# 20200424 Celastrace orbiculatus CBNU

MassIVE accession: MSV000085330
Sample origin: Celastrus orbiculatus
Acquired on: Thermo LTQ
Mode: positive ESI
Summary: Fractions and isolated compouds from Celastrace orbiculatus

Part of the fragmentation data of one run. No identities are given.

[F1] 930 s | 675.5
{"mass": [657.5, 639.6, 449.3, 621.6, 515.4, 461.5, 265.2, 405.3],
 "int": [100, 28, 10, 10, 9, 7, 6, 5]}

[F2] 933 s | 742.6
{"mass": [675.6, 657.5, 449.4, 639.5, 461.4],
 "int": [100, 67, 14, 12, 5]}

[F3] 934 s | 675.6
{"mass": [657.5, 639.5, 621.5, 449.4, 515.4, 461.4, 265.1, 405.3],
 "int": [100, 29, 11, 9, 6, 6, 5, 4]}

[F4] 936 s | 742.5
{"mass": [675.5, 657.5, 449.3, 639.6, 461.5],
 "int": [100, 70, 13, 12, 5]}

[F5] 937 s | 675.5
{"mass": [657.5, 639.5, 449.4, 621.5, 515.5, 461.4, 405.4],
 "int": [100, 27, 13, 13, 7, 6, 4]}

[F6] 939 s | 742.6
{"mass": [675.5, 657.6, 449.4, 639.6, 461.4, 689.4],
 "int": [100, 72, 11, 10, 5, 4]}

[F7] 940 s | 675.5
{"mass": [657.5, 639.6, 621.6, 449.4, 515.4, 461.5, 405.4, 265.2],
 "int": [100, 34, 12, 11, 8, 7, 5, 5]}

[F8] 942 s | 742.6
{"mass": [675.5, 657.5, 449.4, 639.5, 461.4],
 "int": [100, 71, 13, 12, 5]}

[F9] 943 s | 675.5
{"mass": [657.5, 639.5, 449.4, 621.6, 461.5, 515.4, 405.3, 265.2],
 "int": [100, 32, 17, 12, 10, 6, 5, 5]}

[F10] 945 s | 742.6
{"mass": [675.5, 657.5, 449.3, 639.5, 461.4],
 "int": [100, 65, 13, 10, 4]}

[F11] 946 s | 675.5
{"mass": [657.6, 639.6, 449.4, 621.6, 515.4, 461.4, 265.2, 405.3],
 "int": [100, 32, 13, 9, 8, 7, 5, 4]}

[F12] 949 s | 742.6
{"mass": [675.5, 657.5, 449.4, 639.6, 461.4],
 "int": [100, 71, 12, 11, 4]}

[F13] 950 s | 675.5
{"mass": [657.5, 639.6, 449.4, 621.5, 461.4, 515.6],
 "int": [100, 27, 12, 12, 8, 7]}

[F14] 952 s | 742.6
{"mass": [675.5, 657.5, 449.4, 639.6, 461.4],
 "int": [100, 71, 13, 10, 5]}

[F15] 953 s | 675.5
{"mass": [657.5, 639.5, 621.5, 449.3, 515.5, 461.4, 265.2, 405.4],
 "int": [100, 25, 10, 9, 7, 7, 5, 4]}

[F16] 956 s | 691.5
{"mass": [277.2, 579.5, 321.3, 603.6, 647.5, 299.2, 233.2, 235.2, 309.3, 265.1, 343.3, 491.4, 221.2, 315.1, 353.2, 275.4, 359.3, 279.2],
 "int": [100, 50, 46, 28, 25, 21, 21, 20, 18, 16, 12, 12, 12, 11, 11, 10, 10, 8]}

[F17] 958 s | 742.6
{"mass": [675.5, 657.5, 449.3, 639.6, 461.4],
 "int": [100, 66, 14, 9, 5]}

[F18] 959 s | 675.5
{"mass": [657.6, 639.5, 621.7, 449.4, 515.4, 461.4, 265.3],
 "int": [100, 29, 12, 9, 8, 7, 5]}

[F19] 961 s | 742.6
{"mass": [675.5, 657.5, 449.4, 639.5, 461.4],
 "int": [100, 73, 13, 11, 5]}

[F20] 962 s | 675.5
{"mass": [657.5, 639.6, 621.5, 449.4, 515.4, 461.3, 603.6],
 "int": [100, 28, 11, 11, 10, 6, 5]}

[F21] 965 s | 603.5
{"mass": [277.3, 491.3, 321.2, 515.5, 233.2, 559.5, 299.3, 309.3, 447.3, 279.2, 303.3, 221.0, 403.3, 265.1, 235.1, 209.0, 305.3, 191.1],
 "int": [100, 80, 48, 32, 24, 19, 15, 15, 14, 12, 12, 11, 11, 10, 10, 9, 9, 8]}

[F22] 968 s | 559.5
{"mass": [277.2, 447.4, 321.3, 515.5, 471.4, 235.1, 359.3, 177.1, 233.2, 403.4, 255.2, 303.3, 265.2, 209.1, 221.2, 323.3, 165.0, 309.2],
 "int": [100, 100, 24, 20, 17, 16, 15, 12, 11, 10, 9, 8, 7, 7, 7, 6, 6, 6]}

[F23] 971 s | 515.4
{"mass": [403.4, 321.3, 277.2, 209.1, 315.2, 233.2, 359.2, 177.0, 427.4, 303.3, 279.1, 471.5, 165.0],
 "int": [100, 27, 25, 10, 10, 8, 7, 6, 5, 5, 4, 4, 4]}

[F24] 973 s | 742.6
{"mass": [675.5, 657.5, 449.3, 639.5, 461.4, 689.5],
 "int": [100, 75, 13, 10, 5, 4]}

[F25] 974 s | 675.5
{"mass": [657.5, 639.6, 621.6, 449.4, 461.4, 405.4, 515.5, 265.2],
 "int": [100, 26, 13, 10, 8, 5, 5, 4]}

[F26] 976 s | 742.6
{"mass": [675.5, 657.5, 449.4, 639.6, 461.4],
 "int": [100, 82, 17, 13, 6]}

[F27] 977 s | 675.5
{"mass": [657.6, 639.6, 449.4, 621.6, 461.4, 515.5, 265.1, 405.4],
 "int": [100, 26, 12, 12, 9, 7, 6, 5]}

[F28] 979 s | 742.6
{"mass": [675.5, 657.5, 449.4, 639.5, 461.5],
 "int": [100, 77, 15, 14, 7]}

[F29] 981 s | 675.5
{"mass": [657.5, 639.6, 621.6, 449.3, 515.5, 461.4, 265.2, 405.3],
 "int": [100, 32, 12, 12, 9, 8, 6, 5]}

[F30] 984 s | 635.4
{"mass": [591.5, 547.5, 265.2, 309.2, 397.3, 353.2, 441.3, 485.4, 221.0, 311.4, 415.4, 267.3, 355.3, 459.4, 307.1, 371.4, 573.5, 223.1],
 "int": [100, 79, 70, 51, 47, 46, 35, 30, 29, 28, 23, 21, 16, 11, 10, 10, 10, 9]}

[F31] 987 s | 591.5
{"mass": [547.5, 503.5, 177.0, 309.2, 353.2, 265.1, 221.2, 397.3, 327.3, 485.4, 267.1, 371.1, 459.4, 415.3, 441.3, 355.3, 311.2, 529.4],
 "int": [100, 63, 58, 54, 44, 40, 39, 23, 22, 21, 17, 16, 14, 14, 13, 11, 10, 7]}

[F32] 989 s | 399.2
{"mass": [217.1, 277.1, 159.0, 175.1, 199.1, 235.2, 339.2, 281.2, 189.2, 177.0],
 "int": [100, 40, 35, 14, 9, 9, 8, 6, 5, 5]}

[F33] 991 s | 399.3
{"mass": [217.1, 277.1, 159.0, 175.0, 235.2, 199.1, 339.2, 177.0, 281.1, 189.1],
 "int": [100, 48, 39, 14, 11, 9, 7, 7, 6, 5]}

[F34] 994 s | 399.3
{"mass": [217.1, 277.1, 159.1, 175.1, 199.1, 235.1, 339.3, 177.1, 189.1, 281.1],
 "int": [100, 46, 38, 12, 10, 9, 7, 7, 6, 5]}

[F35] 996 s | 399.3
{"mass": [217.1, 277.1, 159.0, 175.0, 199.2, 235.2, 339.3, 177.0, 189.2, 281.2],
 "int": [100, 46, 43, 15, 10, 9, 8, 7, 5, 5]}

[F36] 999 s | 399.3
{"mass": [217.1, 277.1, 159.1, 175.0, 199.1, 235.2, 339.3, 177.0, 281.2, 189.2],
 "int": [100, 48, 40, 12, 11, 10, 7, 7, 5, 5]}

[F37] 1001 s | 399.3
{"mass": [217.1, 277.1, 159.0, 175.1, 199.1, 281.1, 177.1, 339.2, 235.2, 189.1],
 "int": [100, 50, 40, 13, 10, 7, 7, 7, 6, 6]}

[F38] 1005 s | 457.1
{"mass": [215.2, 397.2, 233.1, 279.1, 157.1, 337.3, 293.1, 197.1, 275.1, 175.0, 173.0, 335.1, 205.2, 415.1, 191.2, 217.0, 163.1],
 "int": [100, 35, 31, 31, 22, 21, 20, 16, 15, 13, 12, 10, 9, 8, 6, 5, 5]}

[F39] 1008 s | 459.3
{"mass": [415.4, 371.4, 177.0, 221.1, 133.0, 265.2, 353.2, 309.2, 327.3, 441.3, 283.2, 175.0, 239.0, 219.2, 267.4, 223.1, 161.1],
 "int": [100, 99, 95, 77, 64, 50, 43, 39, 32, 24, 20, 13, 12, 11, 7, 6, 5]}

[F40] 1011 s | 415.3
{"mass": [133.0, 177.1, 327.3, 221.2, 371.4, 309.2, 265.1, 397.3, 353.3, 283.1, 239.1, 267.4, 175.0, 223.2, 195.1],
 "int": [100, 93, 68, 57, 52, 30, 27, 17, 14, 13, 8, 6, 5, 4, 4]}

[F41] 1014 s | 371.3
{"mass": [132.9, 177.0, 283.2, 327.2, 221.1, 353.3, 265.2, 309.1, 239.1],
 "int": [100, 95, 50, 43, 31, 22, 22, 8, 5]}

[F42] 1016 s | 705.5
{"mass": [291.3, 661.5, 335.4, 247.3, 265.1, 617.7, 353.3, 491.4, 579.5, 299.2, 359.4, 309.1, 279.2, 235.1, 317.3, 599.2, 217.1, 397.2],
 "int": [100, 55, 43, 30, 28, 26, 24, 21, 21, 20, 16, 15, 15, 15, 13, 10, 10, 9]}

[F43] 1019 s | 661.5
{"mass": [291.2, 335.3, 617.5, 535.4, 573.5, 247.3, 265.2, 317.2, 309.2, 255.2, 235.2, 343.2, 529.4, 353.2, 279.1, 441.4, 221.2, 305.2],
 "int": [100, 37, 35, 30, 22, 16, 15, 13, 12, 11, 11, 10, 9, 9, 8, 7, 7, 7]}

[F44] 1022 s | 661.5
{"mass": [291.2, 335.2, 535.4, 617.6, 247.2, 573.6, 529.5, 235.2, 265.1, 309.2, 353.3, 255.0, 317.4, 397.2, 221.1, 261.2, 343.2, 299.2],
 "int": [100, 34, 30, 24, 22, 19, 17, 15, 12, 10, 10, 9, 9, 8, 8, 7, 7, 6]}

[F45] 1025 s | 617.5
{"mass": [291.2, 335.3, 491.4, 529.5, 573.5, 247.2, 235.1, 279.2, 299.3, 317.2, 309.1, 217.1, 255.1, 265.1, 297.1, 209.2, 441.2, 403.4],
 "int": [100, 67, 51, 30, 29, 25, 19, 16, 15, 15, 14, 11, 11, 11, 9, 7, 7, 7]}

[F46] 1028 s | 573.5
{"mass": [291.2, 447.4, 335.3, 529.5, 485.4, 235.2, 247.3, 255.2, 221.1, 403.3, 317.2, 177.0, 359.3, 279.2, 323.1, 309.2, 379.2, 191.1],
 "int": [100, 53, 26, 16, 13, 12, 10, 9, 8, 7, 7, 6, 6, 5, 5, 5, 4, 4]}

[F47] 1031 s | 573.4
{"mass": [291.3, 447.4, 485.5, 335.2, 529.5, 235.2, 359.3, 247.3, 177.0, 255.1, 317.3, 221.1, 403.4, 323.2, 265.1, 315.3, 289.3],
 "int": [100, 51, 21, 21, 16, 15, 14, 11, 10, 9, 8, 8, 7, 6, 5, 5, 4]}

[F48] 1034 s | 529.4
{"mass": [403.3, 291.2, 335.2, 315.2, 247.2, 209.1, 177.0, 485.4, 317.3, 279.2, 359.3, 441.4, 221.0, 191.1, 299.2, 273.2, 289.3, 235.2],
 "int": [100, 51, 43, 17, 16, 13, 11, 10, 10, 9, 9, 8, 6, 5, 4, 4, 4, 4]}

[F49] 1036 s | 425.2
{"mass": [217.1, 159.0, 277.1, 175.1, 131.0, 199.1, 407.2, 235.1, 365.3, 189.2, 307.2, 157.1, 177.0],
 "int": [100, 34, 29, 27, 25, 14, 10, 7, 6, 6, 5, 4, 4]}

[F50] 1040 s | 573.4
{"mass": [291.3, 447.4, 335.2, 529.5, 485.4, 247.3, 359.4, 177.0, 235.2, 255.1, 221.1, 317.2, 209.1, 191.1, 265.1, 403.3, 323.2],
 "int": [100, 85, 19, 15, 14, 13, 12, 9, 9, 8, 7, 6, 5, 5, 4, 4, 4]}

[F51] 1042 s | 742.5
{"mass": [675.6, 657.5, 449.4, 639.5, 461.4],
 "int": [100, 90, 22, 16, 9]}

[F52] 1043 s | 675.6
{"mass": [657.5, 639.5, 461.5, 621.5, 449.3, 515.4],
 "int": [100, 25, 11, 9, 8, 7]}

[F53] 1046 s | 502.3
{"mass": [485.1, 337.0, 277.0, 259.1, 217.1, 484.2, 159.0, 199.1],
 "int": [100, 52, 19, 15, 13, 12, 10, 8]}

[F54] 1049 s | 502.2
{"mass": [485.0, 337.0, 277.0, 259.1, 217.1, 159.1, 484.1, 199.2],
 "int": [100, 69, 25, 23, 17, 15, 10, 10]}

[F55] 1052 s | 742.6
{"mass": [675.5, 657.5, 449.3, 639.6, 461.5, 689.5],
 "int": [100, 88, 19, 16, 9, 5]}

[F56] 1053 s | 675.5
{"mass": [657.5, 639.6, 461.5, 621.6, 449.4, 265.3, 515.5],
 "int": [100, 28, 11, 10, 7, 5, 5]}

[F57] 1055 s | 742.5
{"mass": [675.5, 657.5, 449.3, 639.6, 461.4],
 "int": [100, 87, 19, 15, 8]}

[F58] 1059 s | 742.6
{"mass": [675.5, 657.6, 449.3, 639.5, 461.4, 621.6],
 "int": [100, 89, 19, 14, 10, 4]}

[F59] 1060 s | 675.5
{"mass": [657.5, 639.6, 621.6, 449.4, 461.3, 515.4, 265.2],
 "int": [100, 28, 12, 8, 7, 6, 5]}

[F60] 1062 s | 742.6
{"mass": [675.6, 657.5, 449.3, 639.6, 461.4],
 "int": [100, 84, 19, 16, 8]}

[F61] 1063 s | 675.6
{"mass": [657.5, 639.6, 621.6, 449.4, 461.5, 515.4, 405.4],
 "int": [100, 30, 11, 10, 9, 6, 5]}

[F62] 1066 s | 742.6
{"mass": [675.5, 657.5, 449.3, 639.5, 461.4],
 "int": [100, 85, 16, 15, 7]}

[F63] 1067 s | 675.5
{"mass": [657.6, 639.6, 621.5, 449.4, 461.3, 515.4, 265.2, 405.3],
 "int": [100, 20, 13, 10, 9, 6, 5, 4]}

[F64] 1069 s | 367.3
{"mass": [219.1, 201.1, 159.0, 161.1, 175.1, 145.0, 131.0],
 "int": [100, 83, 13, 11, 8, 6, 5]}

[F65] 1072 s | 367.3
{"mass": [219.2, 201.1, 159.0, 161.0, 175.0, 145.0, 130.9],
 "int": [100, 83, 12, 10, 8, 6, 5]}

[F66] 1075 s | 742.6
{"mass": [657.5, 675.5, 449.4, 639.5, 461.4],
 "int": [100, 98, 23, 17, 11]}

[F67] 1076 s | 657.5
{"mass": [639.5, 621.6, 449.4, 497.5, 487.5, 595.7, 479.5, 451.4, 603.6, 469.5, 443.5, 585.6, 429.4, 265.1, 331.3, 515.4, 577.6, 613.7],
 "int": [100, 39, 15, 12, 10, 9, 8, 8, 6, 6, 6, 6, 6, 5, 5, 5, 5, 5]}

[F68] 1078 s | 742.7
{"mass": [675.5, 657.5, 449.3, 639.5, 461.5],
 "int": [100, 95, 22, 13, 8]}

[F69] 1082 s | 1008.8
{"mass": [657.5, 941.7, 639.6, 923.8, 449.3, 727.6, 621.5, 959.8, 515.4, 531.3, 603.6, 431.4, 595.6, 443.4, 389.3, 497.4, 429.5, 671.5],
 "int": [100, 91, 83, 77, 49, 48, 39, 12, 10, 7, 7, 6, 6, 5, 5, 5, 5, 5]}

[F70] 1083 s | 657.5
{"mass": [639.6, 621.4, 613.7, 469.4, 443.3, 429.4, 355.5, 449.4, 531.5, 595.7, 425.6, 513.4, 515.7],
 "int": [100, 17, 16, 8, 6, 6, 6, 5, 5, 5, 5, 5, 4]}

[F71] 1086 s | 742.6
{"mass": [675.6, 657.5, 449.3, 639.6, 461.5, 621.6],
 "int": [100, 87, 18, 16, 9, 5]}

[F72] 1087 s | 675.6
{"mass": [657.6, 639.5, 461.4, 621.7, 449.4, 515.5, 349.4, 265.1, 405.4],
 "int": [100, 33, 14, 11, 7, 6, 5, 4, 4]}

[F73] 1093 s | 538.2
{"mass": [461.2, 339.2, 381.2, 217.2, 199.1, 399.1],
 "int": [100, 91, 21, 13, 7, 5]}

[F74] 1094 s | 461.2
{"mass": [217.1, 199.1, 339.2, 321.2, 175.1, 157.0, 161.0, 159.1, 189.2, 143.0],
 "int": [100, 45, 36, 12, 9, 7, 6, 6, 5, 4]}
